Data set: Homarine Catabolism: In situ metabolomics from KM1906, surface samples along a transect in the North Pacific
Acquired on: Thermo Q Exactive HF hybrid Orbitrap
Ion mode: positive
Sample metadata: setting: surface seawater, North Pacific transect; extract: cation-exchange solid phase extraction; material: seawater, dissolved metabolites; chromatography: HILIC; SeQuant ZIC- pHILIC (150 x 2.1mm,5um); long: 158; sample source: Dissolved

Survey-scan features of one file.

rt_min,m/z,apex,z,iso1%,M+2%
0.09,97.077,2.5e6,-,-,-
0.09,158.118,2.3e6,-,-,-
0.09,140.107,1.6e6,-,-,-
0.09,85.077,1.6e6,-,-,-
0.09,94.066,1.6e6,-,-,-
0.09,86.061,1.5e6,-,-,-
0.09,144.138,1.2e6,-,-,-
0.09,100.051,1.2e6,-,-,-
0.09,142.123,1.1e6,-,-,-
0.09,90.092,1.1e6,-,-,-
0.09,118.086,8.1e5,-,-,-
0.09,80.050,6.1e5,-,-,-
0.09,86.097,4.7e5,-,-,-
0.09,145.097,4.4e5,-,-,-
0.09,125.108,4.1e5,-,-,-
0.09,172.145,3.5e5,-,-,-
0.09,122.097,3.0e5,-,-,-
0.09,128.144,2.8e5,-,-,-
0.09,73.078,2.2e5,-,-,-
0.09,84.081,2.1e5,-,-,-
0.09,136.022,1.6e5,-,-,-
0.09,198.124,1.4e5,-,-,-
0.09,127.087,1.4e5,-,-,-
0.10,72.081,5.2e7,1,4,-
0.10,87.092,3.6e6,-,-,-
0.10,128.954,1.6e6,-,-,-
0.10,89.108,8.8e5,1,3,-
0.10,99.092,4.5e5,-,-,-
0.10,126.128,3.3e5,-,-,-
0.10,62.982,3.3e5,-,-,-
0.10,145.170,1.9e5,-,-,-
0.10,227.548,1.7e5,-,-,-
0.10,168.946,1.4e5,-,-,-
0.10,117.104,1.1e5,-,-,-
0.10,186.149,1.1e5,-,-,-
0.12,144.928,1.6e5,-,-,-
0.12,234.918,1.4e5,-,-,-
0.12,273.127,1.2e5,-,-,-
0.12,93.022,1.1e5,-,-,-
0.13,107.967,1.5e5,-,-,-
0.15,284.197,4.2e5,1,19,-
0.15,194.085,3.4e5,-,-,-
0.15,383.400,2.8e5,1,29,-
0.15,108.081,1.5e5,-,-,-
0.16,339.264,4.2e5,1,23,-
0.16,324.077,3.5e5,-,-,-
0.16,520.355,2.0e5,1,38,-
0.21,257.153,1.0e5,-,-,-
0.32,269.035,3.4e5,-,-,-
0.34,296.046,3.9e6,1,4,-
0.34,341.104,7.9e5,-,-,-
0.34,125.071,2.0e5,-,-,-
0.37,84.064,1.6e5,-,-,-
0.38,100.076,3.5e5,-,-,-
0.45,286.117,1.7e5,-,-,-
0.55,95.024,1.4e5,-,-,-
0.64,100.076,3.3e5,-,-,-
1.09,114.111,2.2e5,-,-,-
1.17,98.097,1.8e5,-,-,-
1.19,125.071,2.0e5,-,-,-
1.19,130.159,1.8e5,-,-,-
1.28,131.118,4.7e5,-,-,-
1.41,114.111,2.2e5,-,-,-
1.41,125.071,1.8e5,-,-,-
1.50,432.238,5.0e5,1,26,5
1.50,460.269,4.8e5,1,29,6
1.52,415.211,2.7e5,1,27,-
1.57,149.023,3.3e5,-,-,-
1.57,159.065,2.6e5,1,11,-
1.57,87.045,2.1e5,-,-,-
1.57,223.096,1.0e5,-,-,-
1.58,236.113,7.9e5,1,7,-
1.58,222.170,1.9e5,-,-,-
1.58,177.055,1.1e5,-,-,-
1.60,259.148,2.2e6,1,14,4
1.60,367.094,2.8e5,-,-,-
1.60,191.128,2.8e5,1,9,-
1.60,205.144,2.5e5,1,8,-
1.60,272.970,1.7e5,-,-,-
1.60,272.143,1.2e5,-,-,-
1.61,214.090,1.6e7,1,11,4
1.61,231.116,1.9e6,1,11,5
1.61,158.027,7.1e5,1,8,-
1.61,141.000,4.5e5,1,9,-
1.61,101.060,2.6e5,-,-,-
1.63,163.075,1.2e6,1,11,-
1.63,239.128,9.7e5,1,14,-
1.63,124.087,6.3e5,-,-,-
1.63,131.118,4.3e5,-,-,-
1.63,235.154,1.5e5,-,-,-
1.63,230.175,9.6e4,-,-,-
1.65,158.154,4.6e5,1,10,-
1.65,284.186,3.3e5,1,21,-
1.65,191.164,2.0e5,-,-,-
1.65,183.078,1.8e5,-,-,-
1.65,202.144,1.3e5,-,-,-
1.65,192.138,1.2e5,-,-,-
1.65,252.180,1.0e5,-,-,-
1.65,195.138,1.0e5,-,-,-
1.66,118.065,3.9e6,1,9,-
1.66,95.050,1.8e5,-,-,-
1.66,255.159,1.7e5,-,-,-
1.66,181.122,1.7e5,-,-,-
1.66,245.096,1.4e5,-,-,-
1.66,272.186,1.3e5,-,-,-
1.66,238.165,1.2e5,-,-,-
1.66,171.102,1.0e5,-,-,-
1.66,98.985,9.8e4,-,-,-
1.68,199.181,2.6e6,1,12,-
1.68,64.016,1.5e5,-,-,-
1.68,153.091,1.2e5,-,-,-
1.68,252.217,1.1e5,-,-,-
1.68,111.081,9.6e4,-,-,-
1.69,207.159,4.7e5,1,12,-
1.69,224.186,2.7e5,1,13,-
1.69,300.217,2.4e5,1,17,-
1.69,188.128,9.9e4,-,-,-
1.71,217.107,8.4e5,1,14,-
1.71,130.086,6.2e5,1,8,-
1.71,105.034,5.3e5,1,7,-
1.71,234.134,3.2e5,1,16,-
1.71,119.069,2.9e5,-,-,-
1.71,273.127,2.1e5,-,-,-
1.71,169.086,2.0e5,-,-,-
1.71,173.081,2.0e5,-,-,-
1.71,97.065,1.1e5,-,-,-
1.72,163.133,3.0e7,1,9,1
1.72,180.159,9.7e6,1,8,-
1.72,107.071,2.8e6,1,5,-
1.72,89.060,1.1e6,1,6,15
1.72,208.191,1.0e6,1,10,-
1.72,211.097,1.0e6,-,-,-
1.72,251.185,5.0e5,1,17,-
1.72,256.154,3.1e5,1,15,-
1.72,101.097,2.8e5,-,-,-
1.72,144.138,2.5e5,-,-,-
1.72,228.123,2.2e5,-,-,-
1.72,262.165,1.3e5,-,-,-
1.74,149.060,2.1e6,1,10,-
1.74,83.086,2.5e5,-,-,-
1.74,148.097,1.7e5,-,-,-
1.74,210.058,1.1e5,-,-,-
1.75,204.102,3.8e5,1,16,-
1.75,212.074,2.5e5,-,-,-
1.75,168.138,2.0e5,-,-,-
1.75,169.122,1.8e5,-,-,-
1.75,170.027,1.7e5,-,-,-
1.75,208.154,1.3e5,-,-,-
1.75,252.067,1.3e5,-,-,-
1.75,107.086,1.3e5,-,-,-
1.75,166.098,1.1e5,-,-,-
1.77,171.149,1.4e7,1,9,-
1.77,230.085,5.1e5,1,18,-
1.77,213.160,1.9e5,-,-,-
1.77,241.227,1.7e5,-,-,-
1.77,123.117,1.1e5,-,-,-
1.77,164.107,9.7e4,-,-,-
1.77,237.170,9.3e4,-,-,-
1.79,198.185,4.3e6,1,14,-
1.79,149.117,7.1e5,1,10,14
1.79,275.142,6.9e5,1,13,7
1.79,73.065,5.6e5,-,-,-
1.79,166.144,2.0e5,-,-,-
1.79,246.170,2.0e5,-,-,-
1.79,155.107,1.9e5,-,-,-
1.79,95.024,1.7e5,-,-,-
1.79,172.146,9.7e4,-,-,-
1.80,196.170,1.2e7,1,13,-
1.80,194.154,1.2e6,1,14,-
1.80,207.124,3.9e5,-,-,-
1.80,183.102,2.0e5,-,-,-
1.80,146.118,1.6e5,-,-,-
1.80,172.133,1.4e5,-,-,-
1.80,154.123,1.2e5,-,-,-
1.80,89.071,1.2e5,-,-,-
1.80,179.128,1.1e5,-,-,-
1.80,237.196,1.0e5,-,-,-
1.80,150.091,9.6e4,-,-,-
1.82,179.064,5.3e5,1,12,-
1.82,128.954,2.2e5,-,-,-
1.82,156.138,1.7e5,-,-,-
1.82,109.102,1.5e5,-,-,-
1.82,379.332,1.3e5,1,35,-
1.83,225.196,4.8e5,1,15,-
1.83,367.332,3.6e5,1,28,-
1.83,117.091,1.4e5,-,-,-
1.83,196.118,1.3e5,-,-,-
1.83,141.091,1.2e5,-,-,-
1.84,184.170,5.5e7,1,12,-
1.84,193.144,9.9e5,1,11,-
1.84,210.170,5.0e5,1,8,-
1.84,229.227,3.6e5,1,17,-
1.84,238.201,2.0e5,-,-,-
1.84,136.076,2.0e5,-,-,-
1.84,95.086,1.4e5,-,-,-
1.84,158.096,1.0e5,-,-,-
1.84,432.281,1.0e5,-,-,-
1.84,140.107,9.9e4,-,-,-
1.86,135.102,1.1e6,1,6,-
1.86,142.123,5.2e5,1,10,-
